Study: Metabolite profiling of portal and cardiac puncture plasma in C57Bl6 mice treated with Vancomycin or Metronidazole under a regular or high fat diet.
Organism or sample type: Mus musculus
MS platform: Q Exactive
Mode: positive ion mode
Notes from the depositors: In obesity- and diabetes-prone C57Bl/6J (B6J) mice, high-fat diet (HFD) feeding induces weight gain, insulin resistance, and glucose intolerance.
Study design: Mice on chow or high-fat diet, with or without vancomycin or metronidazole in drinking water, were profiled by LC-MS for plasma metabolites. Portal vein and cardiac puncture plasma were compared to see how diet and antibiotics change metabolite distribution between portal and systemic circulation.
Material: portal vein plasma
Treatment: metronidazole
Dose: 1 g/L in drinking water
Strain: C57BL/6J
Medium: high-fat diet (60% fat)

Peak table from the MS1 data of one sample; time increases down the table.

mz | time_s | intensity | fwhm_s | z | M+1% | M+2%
154.043 | 265 | 3.3e5 | 9 | - | - | -
328.230 | 266 | 1.1e6 | 6 | - | - | -
444.314 | 266 | 4.1e5 | 9 | - | - | -
79.021 | 267 | 3.7e5 | 73 | - | - | -
93.036 | 267 | 3.5e6 | 3 | 1 | 3 | 5
121.071 | 268 | 1.9e6 | 5 | 1 | 2 | -
102.066 | 268 | 1.6e6 | 6 | - | - | -
474.203 | 268 | 5.7e5 | 4 | 1 | 29 | -
188.091 | 268 | 3.1e5 | 12 | - | - | -
274.120 | 269 | 4.3e5 | 6 | - | - | -
214.154 | 269 | 2.4e5 | 4 | 1 | 11 | -
572.415 | 270 | 4.6e5 | 10 | - | - | -
239.116 | 271 | 2.5e5 | 3 | 1 | 17 | -
302.069 | 271 | 1.1e6 | 9 | - | - | -
139.049 | 271 | 3.3e6 | 6 | 1 | 7 | -
550.626 | 271 | 2.4e5 | 3 | 1 | 50 | -
543.395 | 272 | 7.4e5 | 9 | 2 | 61 | -
485.855 | 272 | 5.4e5 | 9 | - | - | -
301.072 | 272 | 2.8e5 | 9 | - | - | -
572.916 | 272 | 2.6e5 | 9 | - | - | -
601.436 | 272 | 2.5e5 | 9 | - | - | -
515.377 | 272 | 2.2e5 | 7 | - | - | -
456.332 | 273 | 8.1e5 | 9 | 2 | 55 | -
485.353 | 273 | 1.1e6 | 9 | - | - | -
514.374 | 273 | 1.0e6 | 9 | 2 | 52 | -
144.981 | 274 | 3.9e5 | 23 | - | - | -
171.185 | 274 | 2.8e5 | 17 | - | - | -
74.096 | 274 | 2.7e6 | 2 | - | - | -
427.311 | 274 | 4.3e5 | 8 | 2 | 47 | -
130.158 | 275 | 2.1e6 | 8 | - | - | -
130.049 | 275 | 3.0e6 | 7 | - | - | -
134.044 | 275 | 6.1e5 | 6 | 1 | 6 | -
148.060 | 275 | 4.9e5 | 7 | - | - | -
176.054 | 276 | 1.3e6 | 6 | 1 | 7 | -
146.980 | 276 | 2.4e5 | 23 | - | - | -
172.059 | 276 | 1.2e6 | 7 | - | - | -
158.044 | 276 | 5.0e5 | 6 | - | - | -
220.018 | 276 | 7.4e5 | 7 | 1 | 9 | 34
122.096 | 276 | 2.2e5 | 9 | - | - | -
130.158 | 277 | 2.6e6 | 2 | - | - | -
83.060 | 277 | 7.7e5 | 10 | 1 | 6 | -
275.068 | 277 | 6.0e5 | 5 | - | - | -
97.028 | 277 | 3.7e5 | 13 | - | - | -
204.086 | 277 | 2.7e5 | 4 | - | - | -
211.070 | 277 | 2.4e5 | 5 | 1 | 26 | -
332.328 | 277 | 1.1e6 | 5 | 1 | 21 | 3
180.086 | 277 | 1.0e6 | 11 | - | - | -
145.049 | 277 | 7.3e5 | 19 | - | - | -
137.045 | 277 | 6.6e5 | 4 | 1 | 5 | -
127.038 | 277 | 6.3e5 | 26 | - | - | -
276.072 | 277 | 5.0e5 | 6 | - | - | -
163.059 | 277 | 4.9e5 | 11 | 1 | 10 | -
140.106 | 277 | 4.7e5 | 10 | - | - | -
118.049 | 277 | 3.4e5 | 4 | - | - | -
76.039 | 277 | 2.6e5 | 4 | - | - | -
594.428 | 277 | 4.1e5 | 4 | 2 | 68 | -
304.297 | 277 | 1.8e6 | 6 | 1 | 21 | 3
565.407 | 277 | 6.0e5 | 3 | 2 | 64 | -
141.000 | 277 | 3.6e5 | 24 | - | - | -
706.145 | 277 | 3.1e5 | 4 | 1 | 38 | 16
623.447 | 277 | 2.6e5 | 5 | 2 | 69 | -
102.127 | 278 | 7.7e5 | 14 | 1 | 8 | -
536.387 | 278 | 5.1e5 | 4 | 2 | 55 | -
507.366 | 278 | 3.6e5 | 3 | 2 | 63 | -
139.122 | 278 | 2.6e5 | 12 | - | - | -
228.267 | 278 | 2.4e5 | 6 | 1 | 22 | -
256.174 | 278 | 4.8e5 | 6 | - | - | -
262.178 | 278 | 5.3e5 | 19 | 1 | 15 | -
186.221 | 278 | 3.4e5 | 7 | 1 | 19 | -
203.052 | 278 | 2.6e5 | 10 | - | - | -
143.153 | 278 | 2.5e5 | 21 | - | - | -
386.143 | 278 | 2.3e5 | 9 | 1 | 18 | -
261.129 | 278 | 2.3e5 | 5 | 1 | 13 | -
74.096 | 278 | 3.3e6 | 1 | 1 | 5 | -
130.158 | 280 | 2.9e6 | 5 | 1 | 10 | -
715.057 | 280 | 1.7e6 | 31 | - | - | -
245.065 | 280 | 5.8e5 | 10 | - | - | -
639.765 | 280 | 4.7e5 | 1 | - | - | -
713.060 | 281 | 2.2e6 | 32 | - | - | -
446.051 | 281 | 1.5e6 | 31 | - | - | -
499.053 | 281 | 1.1e6 | 3 | - | - | -
448.048 | 281 | 8.3e5 | 31 | - | - | -
139.053 | 281 | 6.0e5 | 4 | - | - | -
79.010 | 281 | 2.0e6 | 4 | - | - | -
157.027 | 281 | 1.4e6 | 1 | - | - | -
83.016 | 281 | 8.4e5 | 9 | - | - | -
501.050 | 281 | 7.9e5 | 3 | - | - | -
226.036 | 282 | 1.5e6 | 2 | - | - | -
480.274 | 282 | 1.4e6 | 1 | - | - | -
198.042 | 282 | 1.0e6 | 1 | - | - | -
159.879 | 282 | 3.7e5 | 3 | - | - | -
158.041 | 282 | 5.5e5 | 3 | - | - | -
408.215 | 282 | 5.4e5 | 2 | - | - | -
157.027 | 283 | 2.5e6 | 3 | - | - | -
157.041 | 283 | 2.7e6 | 8 | - | - | -
160.033 | 283 | 2.1e6 | 4 | - | - | -
180.085 | 284 | 1.3e6 | 1 | - | - | -
408.222 | 284 | 4.9e5 | 3 | - | - | -
161.026 | 284 | 1.2e6 | 2 | - | - | -
507.365 | 285 | 1.1e6 | 2 | - | - | -
